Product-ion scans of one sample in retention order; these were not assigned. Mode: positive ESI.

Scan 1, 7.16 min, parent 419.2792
strong (>30%): 419.2787
medium (5-30%): 301.1445
weak (<5%): 105.0348 163.0755 293.1371 333.1680 353.2099 371.2135 416.2338 416.7450

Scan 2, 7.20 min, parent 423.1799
strong (>30%): 420.2829 423.1801
medium (5-30%): 180.9920 301.1436 324.3236 421.2836
weak (<5%): 243.1003 302.1430 371.2138 419.1802

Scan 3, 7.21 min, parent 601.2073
strong (>30%): 601.2072
medium (5-30%): 233.0791 381.0956 382.0997 479.1697
weak (<5%): 133.0869 234.0834 365.1386 480.1725 599.3522

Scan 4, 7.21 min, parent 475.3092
strong (>30%): 473.3469 475.3075
medium (5-30%): 133.0869 472.2981 472.7982

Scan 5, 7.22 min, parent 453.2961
strong (>30%): 450.2860 453.2961
medium (5-30%): 133.0853 177.1140 450.7911 451.2902
weak (<5%): 149.0670 190.9534 207.0529 251.0605

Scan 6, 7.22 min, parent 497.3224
strong (>30%): 497.3206
medium (5-30%): 494.3117 494.8148 495.2999
weak (<5%): 89.0589 121.0652 133.0852 177.1124 251.0839 261.1115

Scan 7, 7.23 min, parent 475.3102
strong (>30%): 473.3460 475.3073
medium (5-30%): 133.0863 251.0768 472.3026 472.8009
weak (<5%): 89.0607

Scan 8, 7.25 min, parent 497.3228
strong (>30%): 497.3210
medium (5-30%): 133.0873 494.3098 494.8134 495.3062
weak (<5%): 89.0589 105.0344 177.1090 207.0580 472.3004

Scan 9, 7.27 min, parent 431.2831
strong (>30%): 428.2751 428.7738 429.3200 431.2823
medium (5-30%): 89.0583 277.0989 406.2602
weak (<5%): 105.0344 233.0742 251.0813

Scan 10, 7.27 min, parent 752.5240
strong (>30%): 752.5254
weak (<5%): 748.9435 749.4538 749.9477 750.5107

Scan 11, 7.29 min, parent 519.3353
strong (>30%): 517.3752 519.3347
medium (5-30%): 516.3286 516.8263
weak (<5%): 89.0585 133.0869 144.0755 177.1112 251.0884 333.1941

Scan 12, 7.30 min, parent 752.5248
strong (>30%): 752.5251
weak (<5%): 749.4446

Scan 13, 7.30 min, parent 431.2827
strong (>30%): 428.2738 428.7748 429.3212 431.2814
medium (5-30%): 89.0596 133.0912 161.1358 251.0817 277.0970 393.3581

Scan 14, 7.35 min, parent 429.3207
strong (>30%): 429.3204
weak (<5%): 89.0577 105.0357 133.0846 207.0560 233.0692 251.0819 277.0910 365.1446 406.2584

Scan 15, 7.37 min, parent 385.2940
strong (>30%): 385.2940
weak (<5%): 181.0381 189.0423 205.0900 207.0548 251.0761 277.0984 321.1212 362.2357 365.1503

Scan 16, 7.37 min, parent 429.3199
strong (>30%): 429.3203
weak (<5%): 105.0342 133.0854 207.0559 215.0235 251.0815 274.1805 321.1121 406.2581 406.7668

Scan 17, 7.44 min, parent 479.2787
strong (>30%): 137.0003 219.0058
medium (5-30%): 133.0875 191.0118 200.9952 220.0111 237.0161 275.0691 476.3124 477.3235

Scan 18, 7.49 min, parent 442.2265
strong (>30%): 179.0689 259.0362 315.0988 333.1091 389.1718
medium (5-30%): 177.0301 180.9910 287.1036 343.1656 371.1614

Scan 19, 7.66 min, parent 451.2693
strong (>30%): 451.2675
medium (5-30%): 133.0863
weak (<5%): 395.2090

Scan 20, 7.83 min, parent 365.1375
strong (>30%): 365.1365
weak (<5%): 243.1012

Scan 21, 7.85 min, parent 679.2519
strong (>30%): 337.1054 365.1369 677.4844
medium (5-30%): 338.1100 366.1409

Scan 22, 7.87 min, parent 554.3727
strong (>30%): 554.3736
medium (5-30%): 551.3645
weak (<5%): 203.1117 551.8695

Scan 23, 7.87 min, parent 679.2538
strong (>30%): 337.1054 365.1373 677.4831
medium (5-30%): 338.1112 366.1394

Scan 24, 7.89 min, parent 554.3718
strong (>30%): 554.3738
weak (<5%): 117.0903 551.3688 551.8605 552.3660

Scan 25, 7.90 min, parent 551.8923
strong (>30%): 549.3777
medium (5-30%): 133.0740 548.8530 549.2603 549.3256 550.3499 550.3888

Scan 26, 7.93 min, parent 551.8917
strong (>30%): 549.3759 550.3776
medium (5-30%): 548.8573 550.3168

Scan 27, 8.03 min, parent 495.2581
strong (>30%): 439.1972 493.3298 495.2584
medium (5-30%): 383.1308 440.1924 493.2862
weak (<5%): 133.0869 384.1382 441.2069

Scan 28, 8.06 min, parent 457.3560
strong (>30%): 457.3525
medium (5-30%): 421.3493 422.3536 455.3531
weak (<5%): 149.0632 175.1488 303.2141 437.3519 439.3585

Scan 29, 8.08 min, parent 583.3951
strong (>30%): 583.3949
weak (<5%): 87.0434 89.0603 133.0847 177.1164 558.0221 580.4091 581.3054 581.3853

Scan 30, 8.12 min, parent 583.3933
strong (>30%): 583.3953
weak (<5%): 117.0885 281.1668 447.2895 483.3699 558.0114 580.3834 580.8935 581.2865 581.3715

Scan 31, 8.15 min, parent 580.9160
strong (>30%): 109.1035 117.0926 447.2925 483.3728 505.3307 558.0046 577.3843 579.3671

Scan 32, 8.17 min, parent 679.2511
strong (>30%): 337.1051 365.1374
medium (5-30%): 338.1099 366.1402 677.4845

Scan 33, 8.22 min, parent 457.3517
strong (>30%): 457.3514
medium (5-30%): 127.0386 153.0187 199.0250
weak (<5%): 125.0226 149.0630 171.0261 200.0294 217.0324 455.3493

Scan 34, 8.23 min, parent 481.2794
strong (>30%): 481.2788
medium (5-30%): 425.2154 479.3354

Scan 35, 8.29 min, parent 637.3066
strong (>30%): 337.0232 393.0864 525.1797 581.2418 582.2462 637.3061
medium (5-30%): 239.0475 325.1983 337.1085 526.1863

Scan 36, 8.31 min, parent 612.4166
strong (>30%): 612.4135
weak (<5%): 237.0556 269.1355 315.0947 365.1295 389.2510 609.4059 610.4070

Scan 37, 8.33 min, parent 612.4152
strong (>30%): 612.4147
weak (<5%): 117.0869 259.0377 269.1368 275.0280 315.0961 561.2438 609.3452 609.4065 610.3589

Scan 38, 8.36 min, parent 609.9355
strong (>30%): 117.0891 175.1311 209.0569 265.1215 313.1954 337.1122 389.2519 417.2409 607.4064

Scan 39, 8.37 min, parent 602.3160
strong (>30%): 179.0691 259.0361 315.0973 365.1347 447.2927 499.2436 527.2402 545.2495 602.3165
medium (5-30%): 389.2493

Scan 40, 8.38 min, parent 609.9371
strong (>30%): 117.0925 180.9892 209.0601 265.1248 313.2008 337.1071 505.2976 606.4663 607.4075

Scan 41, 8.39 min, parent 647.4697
strong (>30%): 337.1044 647.4738
medium (5-30%): 338.1086

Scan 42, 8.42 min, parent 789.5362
strong (>30%): 789.5362
weak (<5%): 310.2862 337.1082 338.1119 365.1408 445.2306 551.3184 552.3257

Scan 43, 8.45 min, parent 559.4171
strong (>30%): 559.4187
weak (<5%): 117.0906

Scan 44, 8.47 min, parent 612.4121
strong (>30%): 612.4125
weak (<5%): 309.2812 310.2865 317.1695 337.1041 609.3505 609.4046 610.3314

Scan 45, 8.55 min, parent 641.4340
strong (>30%): 641.4363
weak (<5%): 99.0779 117.0926 175.1356 313.1963 325.1972 337.1020 621.4133 639.3981 639.8856

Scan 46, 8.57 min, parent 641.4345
strong (>30%): 641.4352
weak (<5%): 325.1989 326.2049 337.1080 371.2423 389.2513 447.2966 505.3306 563.3813 638.4247

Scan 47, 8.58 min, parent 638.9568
strong (>30%): 309.2798 325.1987 337.1053
medium (5-30%): 117.0905 175.1381 310.2821 313.2003 447.2924 505.3397 637.3752

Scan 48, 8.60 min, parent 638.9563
strong (>30%): 325.1985 337.1053
medium (5-30%): 115.0788 117.0919 309.2823 313.1994 326.2048 389.2518 447.2895 637.3580

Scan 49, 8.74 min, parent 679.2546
strong (>30%): 337.1058 365.1366
medium (5-30%): 338.1103 366.1410 677.4512

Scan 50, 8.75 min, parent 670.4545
strong (>30%): 670.4561
weak (<5%): 157.1021 175.1320 365.1351 621.4212 661.4486 667.4093 667.4749 667.5151 668.3984

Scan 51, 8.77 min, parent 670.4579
strong (>30%): 670.4578
weak (<5%): 175.1323 325.1990 365.1458 389.2488 447.2870 563.3751 667.4053 667.5088 668.4355

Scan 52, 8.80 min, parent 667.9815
strong (>30%): 117.0923 175.1310 186.1292 325.2005 365.1352 389.2547 447.3015 505.3365 563.3820 621.4159

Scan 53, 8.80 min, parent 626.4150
strong (>30%): 623.0352
medium (5-30%): 541.0105 624.0354 626.4119

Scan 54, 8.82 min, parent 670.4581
strong (>30%): 670.4575
weak (<5%): 117.0926 157.1049 313.2008 389.2519 407.2072 447.2949 505.3390 667.4072 668.4088

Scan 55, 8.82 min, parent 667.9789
strong (>30%): 115.0746 117.0908 175.1321 325.2017 365.1352 389.2524 447.2957 505.3423 563.3740 664.4585

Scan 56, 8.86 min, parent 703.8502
strong (>30%): 365.1367
medium (5-30%): 115.0755 117.0905 118.0949 175.1306 233.1741 337.1035 366.1406 384.3292 701.5083

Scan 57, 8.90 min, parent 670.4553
strong (>30%): 670.4535
weak (<5%): 117.0914 197.0077 215.0195 365.1407 407.2063 563.3774 667.0781 667.4114 668.4140

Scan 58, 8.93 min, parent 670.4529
strong (>30%): 670.4556
medium (5-30%): 365.1415 667.4135 668.4489 668.9355
weak (<5%): 197.0094 215.0214 325.1992 337.1066 407.2135

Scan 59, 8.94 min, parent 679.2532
strong (>30%): 337.1041 365.1362
medium (5-30%): 117.0888 338.1073 366.1402

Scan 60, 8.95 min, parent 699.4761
strong (>30%): 699.4752
weak (<5%): 117.0900 175.1318 186.1269 389.2334 447.2918 505.3381 621.4158 679.4492 680.4615

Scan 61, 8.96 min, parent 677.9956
strong (>30%): 337.1052 365.1360
medium (5-30%): 117.0906 175.1336 233.1745 338.1114 366.1389
weak (<5%): 87.0431 108.0851

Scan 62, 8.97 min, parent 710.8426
strong (>30%): 365.1350 366.1401
medium (5-30%): 108.0863 115.0743 117.0918 137.1073 157.1234 175.1312 233.1778 337.1037

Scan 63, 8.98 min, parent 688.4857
strong (>30%): 117.0904 175.1329 313.1984 331.2091 389.2530 447.2912 505.3357 563.3801 621.4175 679.4606

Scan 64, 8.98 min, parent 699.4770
strong (>30%): 699.4760
weak (<5%): 117.0909 157.1037 175.1343 233.1747 389.2533 447.2959 505.3345 563.3735 621.4229

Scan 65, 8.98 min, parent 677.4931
strong (>30%): 337.1037 365.1360
medium (5-30%): 87.0442 108.0869 115.0735 117.0907 157.1211 175.1332 338.1096 366.1396

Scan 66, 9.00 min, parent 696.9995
strong (>30%): 117.0914 157.1014 186.1243 331.2090 389.2532 447.2911 505.3317 506.3365 621.4171 679.4640

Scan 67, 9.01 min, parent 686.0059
strong (>30%): 117.0915 157.1047 175.1327 331.2088 389.2505 447.2915 505.3327 563.3762 621.4180 679.4667

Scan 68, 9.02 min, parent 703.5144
strong (>30%): 699.9778 700.4796
medium (5-30%): 365.1346 699.4798 700.9819 701.4803

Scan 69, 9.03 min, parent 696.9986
strong (>30%): 117.0902 175.1334 186.1278 331.2110 384.3260 389.2516 505.3390 563.3826 665.6010 679.4584

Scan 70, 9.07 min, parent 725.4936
strong (>30%): 723.6001 725.4956
medium (5-30%): 117.0913 389.2549 438.2917 447.2955 467.3042 679.4485 723.3914 723.4795

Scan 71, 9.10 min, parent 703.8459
strong (>30%): 365.1354 384.3257 385.3287 401.3528 665.5966 699.9796 700.4797 700.9750
medium (5-30%): 402.3560 701.4871

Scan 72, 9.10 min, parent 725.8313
strong (>30%): 723.6052 725.8277
medium (5-30%): 117.0907 380.2480 409.2712 723.3918
weak (<5%): 175.1348 438.2841 447.2951 467.3043

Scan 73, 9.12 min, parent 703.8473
strong (>30%): 365.1354 384.3271 385.3314 401.3517 665.5984 700.4788
medium (5-30%): 117.0885 666.5992 699.9772 700.9809

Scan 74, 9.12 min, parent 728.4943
strong (>30%): 725.4936 725.8290 726.1669 728.4980
medium (5-30%): 724.9648 726.5007 726.8333
weak (<5%): 563.3809 725.4150 725.6176

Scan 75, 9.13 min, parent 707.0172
strong (>30%): 365.1371
medium (5-30%): 99.0807 108.0864 115.0740 117.0919 157.1218 175.1322 233.1744 366.1371 703.6307

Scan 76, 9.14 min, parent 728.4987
strong (>30%): 725.8297 728.4981
medium (5-30%): 724.9672 725.4958 726.1654 726.4923
weak (<5%): 117.0915 389.2526 447.2928 726.8358

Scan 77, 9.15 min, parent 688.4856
strong (>30%): 684.9517 685.4558
medium (5-30%): 115.0752 117.0926 387.2368 389.2543 447.2966 661.9573 685.9557 686.4539

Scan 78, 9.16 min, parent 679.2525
strong (>30%): 337.1041 365.1353
medium (5-30%): 338.1088 366.1396 381.3816 645.6299 677.4490
weak (<5%): 646.6315

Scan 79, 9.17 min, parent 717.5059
strong (>30%): 117.0911 175.1335 186.1229 389.2514 409.2662 447.2900 505.3340 563.3782 621.4189 679.4600

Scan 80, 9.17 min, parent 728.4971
strong (>30%): 728.4976
medium (5-30%): 725.4944 725.8312 726.1646 726.4987
weak (<5%): 175.1310 389.2531 505.3393 724.9626 726.8403

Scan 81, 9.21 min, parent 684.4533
strong (>30%): 684.4503
medium (5-30%): 338.1025 365.1351 381.3852 645.6331 646.6293 661.4581 680.9421 681.4426
weak (<5%): 366.1386

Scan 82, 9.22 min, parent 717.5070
strong (>30%): 117.0908 157.1037 175.1334 186.1241 389.2504 447.2931 505.3340 563.3770 621.4183 679.4597

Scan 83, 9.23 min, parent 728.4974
strong (>30%): 728.4973
medium (5-30%): 725.4965 725.8293 726.1649
weak (<5%): 337.1085 447.2916 505.3327 563.3744 726.4994 726.8303

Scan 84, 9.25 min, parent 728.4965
strong (>30%): 728.4977
medium (5-30%): 725.4976 725.8295 726.1663
weak (<5%): 337.1054 389.2522 447.2944 505.3359 726.4973 726.8325

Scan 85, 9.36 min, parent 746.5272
strong (>30%): 117.0911 175.1329 233.1740 389.2505 447.2949 505.3344 563.3793 621.4169 679.4561 744.8476

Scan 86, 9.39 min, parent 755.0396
strong (>30%): 117.0917 157.1040 175.1328 186.1237 389.2531 447.2914 505.3349 563.3731 679.4600 737.5023

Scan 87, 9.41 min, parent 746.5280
strong (>30%): 115.0743 117.0905 175.1326 389.2511 447.2918 505.3351 563.3768 621.4163 679.4620 737.5020

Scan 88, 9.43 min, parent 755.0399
strong (>30%): 115.0736 117.0912 186.1239 389.2495 447.2945 505.3338 563.3745 621.4160 679.4606 737.5042

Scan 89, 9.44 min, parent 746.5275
strong (>30%): 115.0752 117.0913 175.1322 389.2524 447.2925 505.3348 563.3760 621.4192 679.4564 737.5025

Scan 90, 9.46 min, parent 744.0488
strong (>30%): 115.0756 117.0909 175.1330 389.2514 447.2927 505.3337 563.3777 621.4186 679.4638 742.4951

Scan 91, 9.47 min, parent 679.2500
strong (>30%): 337.1036 365.1366
medium (5-30%): 338.1086 366.1388
weak (<5%): 367.1414 677.4662

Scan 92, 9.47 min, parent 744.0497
strong (>30%): 115.0756 117.0902 389.2534 445.2792 447.2939 505.3353 563.3754 621.4178 679.4614 742.4977

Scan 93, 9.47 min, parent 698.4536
strong (>30%): 698.4502
medium (5-30%): 384.3349 675.4489 675.9471
weak (<5%): 87.0459 101.0606 115.0754 117.0889

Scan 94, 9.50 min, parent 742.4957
strong (>30%): 742.4946
medium (5-30%): 115.0744 117.0920 389.2496 447.2918 505.3371 563.3765 621.4158 679.4627 737.5037

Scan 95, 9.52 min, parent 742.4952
strong (>30%): 742.4952
medium (5-30%): 115.0769 117.0911 175.1326 387.2375 447.2896 505.3301 563.3755
weak (<5%): 389.2553 621.4209

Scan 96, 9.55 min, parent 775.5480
strong (>30%): 117.0907 175.1340 186.1244 389.2496 447.2935 505.3362 563.3760 621.4166 679.4590 737.5052

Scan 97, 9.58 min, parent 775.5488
strong (>30%): 117.0910 175.1327 186.1244 389.2505 447.2935 505.3324 563.3766 621.4185 679.4603 737.5021

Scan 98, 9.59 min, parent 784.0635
strong (>30%): 117.0913 389.2476 447.2935 505.3323 621.4235 679.4663 725.5024 725.8307 726.1641 737.5012

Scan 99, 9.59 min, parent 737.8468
strong (>30%): 117.0911 380.2495 409.2645 438.2856 438.7867 447.2949 467.3090 467.8013 496.3288 525.8534

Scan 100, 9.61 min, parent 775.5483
strong (>30%): 115.0749 117.0910 175.1333 389.2522 447.2927 505.3330 563.3781 621.4191 679.4581 737.5031

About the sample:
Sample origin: Homo sapiens
Mass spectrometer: maXis
Preparation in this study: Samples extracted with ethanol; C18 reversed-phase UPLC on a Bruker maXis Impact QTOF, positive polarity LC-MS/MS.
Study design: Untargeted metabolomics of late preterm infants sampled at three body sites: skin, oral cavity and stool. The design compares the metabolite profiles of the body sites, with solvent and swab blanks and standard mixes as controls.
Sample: method: C18 RP-UPLC maXis Impact positive mode; clinical group: healthy late preterm infant; material: skin swab
